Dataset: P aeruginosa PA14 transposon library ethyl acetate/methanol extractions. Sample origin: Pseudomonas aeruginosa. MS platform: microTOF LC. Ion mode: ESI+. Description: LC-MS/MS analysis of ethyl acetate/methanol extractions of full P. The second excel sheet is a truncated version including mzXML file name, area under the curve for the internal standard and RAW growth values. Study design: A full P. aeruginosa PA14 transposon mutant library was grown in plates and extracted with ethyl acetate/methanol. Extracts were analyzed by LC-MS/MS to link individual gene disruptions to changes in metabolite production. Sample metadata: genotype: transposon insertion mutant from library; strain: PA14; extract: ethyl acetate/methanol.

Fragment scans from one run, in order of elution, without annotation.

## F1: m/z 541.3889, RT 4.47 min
Dominant, 30-100%: 270.1876	272.2020
Intermediate, 5-30%: 271.1902	273.2066

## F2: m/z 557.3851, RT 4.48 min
Dominant, 30-100%: 270.1877	272.2012	288.1979	284.2055
Intermediate, 5-30%: 271.1862	285.2063	273.2094	271.8447	159.0662	286.1842	289.1998	514.0599	160.0866	184.0785

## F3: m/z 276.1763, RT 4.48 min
Dominant, 30-100%: 274.1887	273.2050	175.0633
Intermediate, 5-30%: 160.0719	188.0733	147.0691	146.0636	176.0680	159.0707
Minor, 0-5%: 173.0804	189.0773	172.0757

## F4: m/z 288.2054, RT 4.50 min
Dominant, 30-100%: 159.0681	175.0636	286.1848	186.0838
Intermediate, 5-30%: 172.0777	188.0728	176.0668	162.0580	160.0719	147.0675	198.0929	158.0607	270.1821	173.0799

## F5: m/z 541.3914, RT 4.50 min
Dominant, 30-100%: 272.2033	270.1862
Intermediate, 5-30%: 273.2059
Minor, 0-5%: 271.1902

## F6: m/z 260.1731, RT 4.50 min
Dominant, 30-100%: 175.0641	147.0679
Intermediate, 5-30%: 188.0719	186.0552	258.1415	176.0711	202.0891	258.0551	146.0647	172.0778	159.0638	200.1365	162.0522	177.0719

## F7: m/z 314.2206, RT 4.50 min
Dominant, 30-100%: 159.0695	176.0689	172.0687	198.0919	160.0765	184.0765	162.0793	209.0898	174.0568	199.1008	158.0615	196.0724
Intermediate, 5-30%: 177.0804	188.0797

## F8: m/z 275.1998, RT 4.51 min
Dominant, 30-100%: 273.2064	272.2029
Intermediate, 5-30%: 159.0695	160.0729	172.0770	173.0812

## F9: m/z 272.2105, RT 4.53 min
Dominant, 30-100%: 159.0692	184.0770	172.0771	270.1886	185.0830
Intermediate, 5-30%: 160.0741	186.0908	173.0820	168.0803

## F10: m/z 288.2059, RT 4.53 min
Dominant, 30-100%: 159.0697	175.0651	186.0904
Intermediate, 5-30%: 162.0558	172.0780	286.1862	158.0616	173.0848	160.0736	188.0728	146.0611	270.1887
Minor, 0-5%: 163.0579	176.0698

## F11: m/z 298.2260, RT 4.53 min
Dominant, 30-100%: 159.0697	172.0781	296.2027
Intermediate, 5-30%: 173.0847	160.0724	210.0943	185.0832	186.0891	184.0748	146.0603	198.0913	158.0651	211.0929
Minor, 0-5%: 212.1070

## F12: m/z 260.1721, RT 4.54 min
Dominant, 30-100%: 175.0630
Intermediate, 5-30%: 188.0732	147.0663	186.0578	176.0668	258.1474	174.0533	216.1446	233.0210	249.1916	146.0663	134.0541	190.1031	189.0675

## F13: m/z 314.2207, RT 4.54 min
Dominant, 30-100%: 184.0793	159.0696	216.1071	162.0556	158.0656	197.0827	186.0905	160.0735	173.0782	312.2074	175.0652	196.0813	172.0791	174.0488

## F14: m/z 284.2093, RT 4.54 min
Dominant, 30-100%: 186.0597	159.0697	175.0656	184.0789
Intermediate, 5-30%: 172.0749	146.0602	188.0703	201.0759	202.0829	162.0562	185.0830	198.0881	130.0621	174.0592

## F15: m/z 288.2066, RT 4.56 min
Dominant, 30-100%: 159.0695	186.0898	175.0641
Intermediate, 5-30%: 172.0775	162.0561	286.1871	160.0730	188.0745	158.0613	176.0689	146.0621	147.0686	270.1865	173.0817

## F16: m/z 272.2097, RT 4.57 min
Dominant, 30-100%: 159.0694	270.1877	172.0765	184.0772	185.0822
Intermediate, 5-30%: 160.0745	186.0824	173.0836	168.0846	175.0642	188.0742	199.0925	174.0927
Minor, 0-5%: 146.0629

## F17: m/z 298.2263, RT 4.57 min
Dominant, 30-100%: 172.0779	159.0691
Intermediate, 5-30%: 173.0821	296.2037	186.0906	185.0830	160.0765	184.0778	145.0531	158.0638
Minor, 0-5%: 210.0979

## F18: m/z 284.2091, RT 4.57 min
Dominant, 30-100%: 186.0576	175.0667
Intermediate, 5-30%: 146.0617	188.0731	184.0785	159.0692	176.0716	174.0607	200.0720	172.0760	185.0881	147.0682	202.0842	162.0527

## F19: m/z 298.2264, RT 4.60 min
Dominant, 30-100%: 172.0779	159.0696
Intermediate, 5-30%: 173.0834	160.0740	296.2046	184.0770	186.0921	198.0964	210.0962	185.0816
Minor, 0-5%: 145.0531

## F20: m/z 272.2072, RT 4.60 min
Dominant, 30-100%: 159.0677	270.1866	184.0764	186.0587	185.0827
Intermediate, 5-30%: 172.0761	160.0694	175.0608	188.0746	173.0808	174.0789	187.0624	158.0634	202.0898

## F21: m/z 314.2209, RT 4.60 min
Dominant, 30-100%: 159.0693	172.0760	198.0891	158.0598	296.2040	175.0625
Intermediate, 5-30%: 184.0778	160.0749	174.0576	188.0756	176.0734	216.1052	230.1189	225.1203

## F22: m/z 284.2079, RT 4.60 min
Dominant, 30-100%: 186.0572	175.0647	146.0608	174.0552	188.0730
Intermediate, 5-30%: 172.0759	176.0724	202.0887	200.0725	184.0764	147.0654	201.0797	198.0964	159.0653

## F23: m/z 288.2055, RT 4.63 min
Dominant, 30-100%: 175.0650	286.1859
Intermediate, 5-30%: 186.0568	188.0728	147.0680	146.0624	159.0694	176.0684	189.0760	172.0757	174.0577
Minor, 0-5%: 162.0549	202.0871

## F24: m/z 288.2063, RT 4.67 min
Dominant, 30-100%: 175.0649	286.1862	186.0571
Intermediate, 5-30%: 188.0722	147.0688	146.0605	189.0771	176.0685
Minor, 0-5%: 202.0875	159.0688	187.0601

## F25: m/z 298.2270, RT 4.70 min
Dominant, 30-100%: 172.0778	159.0694	296.2035
Intermediate, 5-30%: 160.0755	173.0819	184.0767	210.0931	198.0936	196.0755	185.0838	186.0954	183.0667
Minor, 0-5%: 211.1005	200.1086

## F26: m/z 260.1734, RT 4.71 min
Dominant, 30-100%: 175.0659	147.0677
Intermediate, 5-30%: 186.0665	176.0647	146.0596	258.1496	188.0771	162.0596	148.0785	201.0763	189.0810	202.0885	158.0611	190.0771

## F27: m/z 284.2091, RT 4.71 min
Dominant, 30-100%: 186.0572
Intermediate, 5-30%: 175.0639	184.0765	146.0601	174.0550	159.0700	188.0749	185.0870	200.0749	187.0616	172.0785	202.0852	201.0802	147.0679

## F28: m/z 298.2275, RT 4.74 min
Dominant, 30-100%: 172.0782	159.0703
Intermediate, 5-30%: 173.0832	160.0745	184.0779	186.0932	296.2013	198.0921
Minor, 0-5%: 158.0633

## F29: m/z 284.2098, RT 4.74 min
Dominant, 30-100%: 186.0574
Intermediate, 5-30%: 175.0640	159.0706	188.0741	185.0842	146.0606	184.0774	147.0671	187.0640	172.0780	201.0778	202.0854	200.0770	168.0836

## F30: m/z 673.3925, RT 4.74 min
Dominant, 30-100%: 315.1082	381.2603
Intermediate, 5-30%: 527.3149	382.2558	357.1871	211.1301	528.3317	316.1133	504.2601	169.0485	255.2356	317.1046	541.6951	649.2873

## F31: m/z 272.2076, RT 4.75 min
Dominant, 30-100%: 272.2038	270.1863	184.0755	159.0699
Intermediate, 5-30%: 175.0656	172.0725	186.0831	185.0859	173.0795	189.0767	158.1938	169.0899	240.1393	171.0767

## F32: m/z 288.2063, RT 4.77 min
Dominant, 30-100%: 175.0646	286.1869
Intermediate, 5-30%: 186.0566	188.0714	176.0686	147.0674	146.0616	189.0767	187.0579	202.0856

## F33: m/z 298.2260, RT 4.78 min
Dominant, 30-100%: 296.2028	159.0692	172.0767	184.0782	210.0930
Intermediate, 5-30%: 173.0840	196.0791	160.0731	198.0944	211.0983	185.0813	183.0694	224.1106	158.0628

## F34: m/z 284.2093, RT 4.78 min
Dominant, 30-100%: 186.0581	175.0629
Intermediate, 5-30%: 159.0678	184.0753	185.0810	188.0703	172.0763	174.0561	146.0600	187.0603	201.0794	200.0745
Minor, 0-5%: 202.0853	176.0674

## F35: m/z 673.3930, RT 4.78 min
Dominant, 30-100%: 381.2605	315.1003	503.2478	211.1258	357.1851
Intermediate, 5-30%: 527.3235	382.2609	423.2437	169.0516	316.1086	333.1158	451.1493	504.2541	318.1942

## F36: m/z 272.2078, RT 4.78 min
Dominant, 30-100%: 184.0777	270.1843	159.0655	175.0696	108.0720
Intermediate, 5-30%: 172.0759	173.0801	186.0944	160.0694	185.0850	169.0810	182.0862	187.0962	185.9600

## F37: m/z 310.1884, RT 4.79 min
Dominant, 30-100%: 159.0695	198.0851	184.0813	160.0746	172.0782	185.0851
Intermediate, 5-30%: 146.0614	183.0665	196.0763	136.9999	210.0867	296.1886	174.0571	175.0592

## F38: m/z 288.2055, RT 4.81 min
Dominant, 30-100%: 175.0647	286.1853	186.0571	188.0727
Intermediate, 5-30%: 147.0676	146.0606	176.0697	189.0770	202.0886	187.0586	172.0781	159.0689	200.0747	174.0543

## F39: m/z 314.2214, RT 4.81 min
Dominant, 30-100%: 172.0780	159.0686	175.0635	160.0756	188.0743	312.2356	198.0940
Intermediate, 5-30%: 146.0611	162.0535	174.0562	186.0887	184.0743	185.0855	212.1119

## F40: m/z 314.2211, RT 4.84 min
Dominant, 30-100%: 312.2325	175.0648	146.0616	159.0686	188.0733	198.0931	172.0783	184.0770	189.0758
Intermediate, 5-30%: 158.0596	176.0722	200.0791	147.0699	160.0736

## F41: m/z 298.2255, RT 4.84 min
Dominant, 30-100%: 159.0682	184.0752	172.0765	185.0856	296.2022
Intermediate, 5-30%: 173.0845	198.0967	145.0455	186.0888	196.0727	183.0699	211.0964	176.0728	199.1039

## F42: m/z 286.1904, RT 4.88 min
Dominant, 30-100%: 186.0576
Intermediate, 5-30%: 175.0641	188.0727	202.0877	146.0622	187.0594	200.0724	147.0694
Minor, 0-5%: 174.0553	201.0792

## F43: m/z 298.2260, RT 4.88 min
Dominant, 30-100%: 159.0686	184.0786	172.0800	185.0838
Intermediate, 5-30%: 296.2010	186.0905	160.0730	198.0963	196.0735	168.0841	120.0495	173.0830	211.1008	175.0670

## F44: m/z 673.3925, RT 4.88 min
Dominant, 30-100%: 381.2602	315.1063	503.2467	527.3191	382.2645
Intermediate, 5-30%: 211.1297	316.1101	333.1173	357.1929	169.0507	528.3222	504.2563	317.1048	171.0601

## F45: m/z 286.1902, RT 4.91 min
Dominant, 30-100%: 186.0583	175.0659
Intermediate, 5-30%: 188.0723	187.0608	200.0736	146.0622	147.0686	174.0576	202.0875
Minor, 0-5%: 176.0707

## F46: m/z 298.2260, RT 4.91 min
Dominant, 30-100%: 184.0787	159.0698	185.0838	296.2021	172.0777
Intermediate, 5-30%: 186.0899	210.0928	173.0846	168.0869	211.1021	198.0958	160.0760	183.0689

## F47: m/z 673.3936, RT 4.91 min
Dominant, 30-100%: 381.2642	315.1086	503.2458	527.3203
Intermediate, 5-30%: 382.2673	211.1332	333.1210	504.2526	528.3295	316.1106	357.1936	169.0506	129.0543
Minor, 0-5%: 317.1063

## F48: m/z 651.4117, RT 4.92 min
Dominant, 30-100%: 153.1290	171.1409	135.1193
Intermediate, 5-30%: 239.0939	189.1502	154.1329	153.0543	129.0558	257.1052	85.0294	172.1421	275.1149	111.1189	171.0681

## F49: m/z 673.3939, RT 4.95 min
Dominant, 30-100%: 381.2613	315.1049
Intermediate, 5-30%: 503.2497	527.3212	382.2724	504.2589	333.1187	316.1089	357.1904	212.1337	528.3271	211.1344
Minor, 0-5%: 383.2572	159.9981

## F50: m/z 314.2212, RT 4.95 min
Dominant, 30-100%: 175.0656	312.2311	159.0703	172.0775	198.0943	184.0778	188.0724
Intermediate, 5-30%: 176.0690	174.0565	146.0608	162.0553	158.0584	185.0855	202.0866

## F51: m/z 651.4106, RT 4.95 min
Dominant, 30-100%: 171.1407	153.1282
Intermediate, 5-30%: 172.1482	189.1486	135.1157	129.0536	153.0561	147.0644	257.1020	163.1499	85.0313	107.0901	506.7593	154.1318

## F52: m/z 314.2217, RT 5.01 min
Dominant, 30-100%: 175.0633	312.2329	159.0695	188.0729	146.0607	172.0777
Intermediate, 5-30%: 186.0844	174.0563	189.0790	176.0702	147.0663	160.0757	184.0823	162.0586

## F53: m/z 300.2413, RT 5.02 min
Dominant, 30-100%: 298.2199	159.0692	172.0780
Intermediate, 5-30%: 184.0760	185.0854	186.0887	173.0829	160.0748	198.0943
Minor, 0-5%: 168.0833

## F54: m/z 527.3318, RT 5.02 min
Dominant, 30-100%: 381.2621	211.1325	357.1894
Intermediate, 5-30%: 382.2638	358.1987	169.0431	383.2767	163.8591	85.0277	212.1320	174.0573	497.1059	251.1578	209.0997

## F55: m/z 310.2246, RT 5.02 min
Dominant, 30-100%: 310.2201	172.0748
Intermediate, 5-30%: 188.0686	185.0848	270.1835	184.0776	173.0832	159.0707	175.0636	146.0608	198.1017	211.0902	197.0829	263.0644

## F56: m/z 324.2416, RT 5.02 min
Dominant, 30-100%: 172.0762	198.0915
Intermediate, 5-30%: 159.0676	160.0784	199.0950	146.0300	169.9860	210.0871	177.0386	185.0785	157.0608	170.9847	168.0799	211.0954

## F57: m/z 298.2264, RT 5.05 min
Dominant, 30-100%: 184.0768	185.0836	159.0699
Intermediate, 5-30%: 172.0757	186.0914	168.0814	198.0912

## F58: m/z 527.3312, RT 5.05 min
Dominant, 30-100%: 381.2667	211.1329	357.1924
Intermediate, 5-30%: 358.1976	382.2673	270.1785	411.2273	169.0585	400.1986	209.0999	300.2343	179.0545	313.0499	212.1379

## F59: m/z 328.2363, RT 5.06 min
Dominant, 30-100%: 326.2503	172.0777
Intermediate, 5-30%: 159.0702	173.0833	186.0883	161.0806	176.0787	158.0564
Minor, 0-5%: 162.0610

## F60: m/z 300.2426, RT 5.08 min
Dominant, 30-100%: 298.2196	159.0702	172.0778	184.0774
Intermediate, 5-30%: 185.0842	186.0922	173.0827	160.0751	168.0816

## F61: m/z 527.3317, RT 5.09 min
Dominant, 30-100%: 381.2602	357.1892	211.1314
Intermediate, 5-30%: 169.0506	358.1897	382.2654	187.0574	183.0974	329.1489	260.1676
Minor, 0-5%: 212.1248	135.1118	171.8528	525.2958

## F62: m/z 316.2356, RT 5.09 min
Dominant, 30-100%: 314.2153	159.0680	175.0644
Intermediate, 5-30%: 188.0771	162.0566	186.0876	298.2173	146.0634	189.0799	172.0750	158.0612	173.0784	176.0732	299.2139

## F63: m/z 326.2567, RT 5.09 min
Dominant, 30-100%: 324.2344	172.0764	159.0695	184.0741
Intermediate, 5-30%: 185.0841	198.0907	199.0991	183.0690	214.1256	197.0826	186.0859	200.1002	212.1063
Minor, 0-5%: 226.1257

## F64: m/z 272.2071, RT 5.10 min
Dominant, 30-100%: 272.2034	184.0784	159.0707	270.1869	172.0760
Intermediate, 5-30%: 175.0609	173.0817	160.0740	186.0798	261.1658	120.0494	199.1017	158.0612	146.0686

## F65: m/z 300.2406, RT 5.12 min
Dominant, 30-100%: 298.2203
Intermediate, 5-30%: 159.0692	172.0800	184.0748	185.0837	160.0788	198.0900	173.0795
Minor, 0-5%: 186.0903	187.0973

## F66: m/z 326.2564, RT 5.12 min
Dominant, 30-100%: 324.2332	172.0771	184.0767	198.0927	159.0687
Intermediate, 5-30%: 173.0822	185.0832	160.0753	186.0915	199.0996	175.0595	211.0953	168.0815	212.1097

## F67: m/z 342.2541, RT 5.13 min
Dominant, 30-100%: 340.2250	172.0795	159.0705	160.0708
Intermediate, 5-30%: 184.0744	214.0841	197.0829	198.0913	186.0862	175.0631	187.0571	242.1185	144.0417	162.0562

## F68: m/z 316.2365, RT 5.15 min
Dominant, 30-100%: 314.2186	175.0640	159.0680
Intermediate, 5-30%: 186.0887	188.0707	172.0749	144.0466	147.0643	160.0732	176.0705	163.0556	131.0086	313.2411	298.2284

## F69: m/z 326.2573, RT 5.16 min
Dominant, 30-100%: 324.2334	172.0782	198.0932	159.0690	184.0747
Intermediate, 5-30%: 160.0785	186.0913	185.0825	199.0965	173.0790	183.0714	196.0815
Minor, 0-5%: 145.0530	212.1011

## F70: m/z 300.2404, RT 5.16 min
Dominant, 30-100%: 298.2189	184.0763	159.0694
Intermediate, 5-30%: 172.0815	120.0280	162.0523	183.0679	185.0810	187.0916	168.0795	189.0760	176.0726	146.0604	200.0736

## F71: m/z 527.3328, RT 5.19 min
Dominant, 30-100%: 357.1884	381.2612	211.1318
Intermediate, 5-30%: 358.1915	382.2646	169.0456	212.1352	187.0651	122.0403	415.2337	359.1857	385.2184	167.0807	352.2729

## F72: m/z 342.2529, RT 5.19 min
Dominant, 30-100%: 159.0679	172.0796	324.2268	186.0924	200.1107	158.0602
Intermediate, 5-30%: 183.0675	340.2282	254.1557	211.1036	89.9937	175.0755	187.0969	214.0951

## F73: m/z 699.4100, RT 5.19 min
Dominant, 30-100%: 315.1028	407.2776	503.2476	553.3383
Intermediate, 5-30%: 408.2810	409.2937	554.3363	357.1718	504.2415	211.1281	333.1100	555.3423	189.0054	410.2797

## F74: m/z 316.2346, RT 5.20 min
Dominant, 30-100%: 314.2105
Intermediate, 5-30%: 188.0690	175.0657	146.0601	186.0898	159.0682	158.0602	185.0825	173.0824	214.1460	172.0743	189.0755	174.0313	232.1354

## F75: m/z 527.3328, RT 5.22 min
Dominant, 30-100%: 381.2626	211.1305	357.1893
Intermediate, 5-30%: 212.1328	382.2649	187.0612	358.1955	169.0440	337.8866	383.2755	287.1612
Minor, 0-5%: 171.0589	245.0222	359.1928

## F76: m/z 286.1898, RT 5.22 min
Dominant, 30-100%: 175.0643	186.0583	147.0671	284.3291
Intermediate, 5-30%: 188.0711	176.0677	202.0887	172.0749	200.0677	189.0739	162.0519	160.0699	133.0517	174.0575

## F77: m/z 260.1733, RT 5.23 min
Dominant, 30-100%: 175.0642	146.0600	147.0693
Intermediate, 5-30%: 186.0610	159.0635	187.0998	258.1518	176.0600	214.1615	244.1748

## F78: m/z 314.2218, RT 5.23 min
Dominant, 30-100%: 312.2285	174.0596	245.1068	188.0675
Intermediate, 5-30%: 175.0624	146.0629	189.0719	185.0681	227.1031	131.0739	263.1214	147.0665	162.0559	260.0631

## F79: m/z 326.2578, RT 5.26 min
Dominant, 30-100%: 172.0782	324.2343	159.0689	184.0763
Intermediate, 5-30%: 198.0924	173.0832	185.0854	186.0929	160.0744	199.0967	200.1013
Minor, 0-5%: 211.1046

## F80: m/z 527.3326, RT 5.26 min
Dominant, 30-100%: 381.2625	357.1893	211.1308
Intermediate, 5-30%: 382.2623	358.1962	169.0478	187.0607
Minor, 0-5%: 307.7415

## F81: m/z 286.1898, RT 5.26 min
Dominant, 30-100%: 186.0560	175.0618	146.0608
Intermediate, 5-30%: 284.3331	172.0774	187.0629	176.0721	202.0876	188.0726	200.0816	159.0710	147.0671	57.0145	189.0764

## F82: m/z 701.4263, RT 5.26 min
Dominant, 30-100%: 315.1023	409.2894	503.2376	410.3043
Intermediate, 5-30%: 407.2812	553.3278	699.4208	556.3397	555.3478	598.9124	333.1130	504.2665	546.3625	169.0482

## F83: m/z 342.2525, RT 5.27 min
Dominant, 30-100%: 159.0685	172.0827	186.0881	324.2347	158.0610
Intermediate, 5-30%: 198.0898	184.0746	89.0653	244.1262	174.0573	200.1049	230.1144	246.7726	176.0646

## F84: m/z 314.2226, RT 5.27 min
Dominant, 30-100%: 314.2193	175.0626	188.0745
Intermediate, 5-30%: 245.1109	312.2229	186.0699	167.0320	159.0680	209.0997	142.0672	146.0685	174.0605	269.1054	108.9952

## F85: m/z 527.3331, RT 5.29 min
Dominant, 30-100%: 381.2637	357.1902	211.1333
Intermediate, 5-30%: 382.2644	358.1928	187.0611	212.1368	245.1048

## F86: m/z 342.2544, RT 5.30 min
Dominant, 30-100%: 159.0707	324.2354	186.0896	162.0532	172.0765	188.0735	175.0635	226.1261
Intermediate, 5-30%: 176.0735	158.0674	129.0686	211.0960	239.1331	242.1445

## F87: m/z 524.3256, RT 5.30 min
Dominant, 30-100%: 381.2628	357.1920	211.1336
Intermediate, 5-30%: 187.0580	305.1214	171.1423	382.2756	169.0472	212.1369	85.0320	288.1167	153.1290	287.1147	409.1787

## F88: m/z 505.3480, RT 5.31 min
Dominant, 30-100%: 153.1301	171.1401	135.1185
Intermediate, 5-30%: 154.1331	107.0879
Minor, 0-5%: 83.0879	111.0907

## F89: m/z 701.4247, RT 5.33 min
Dominant, 30-100%: 409.2910	315.1085	555.3480
Intermediate, 5-30%: 410.2851	503.2442	556.3665	504.2455	316.1059	549.2718	165.1590	590.6576	333.1118	357.1847	540.5968

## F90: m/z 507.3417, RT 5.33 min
Dominant, 30-100%: 153.1283	171.1392
Intermediate, 5-30%: 135.1189	109.1017	154.1345	136.1211	95.0875	260.1158	181.1587	172.1447	334.2774	93.0736	164.1611	119.0735

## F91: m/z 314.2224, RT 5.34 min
Dominant, 30-100%: 175.0625	312.2407	189.0764	188.0762
Intermediate, 5-30%: 245.1069	186.0516	227.0961	92.9875	174.0525	176.0643	120.0461	159.0723	272.1989	158.0690
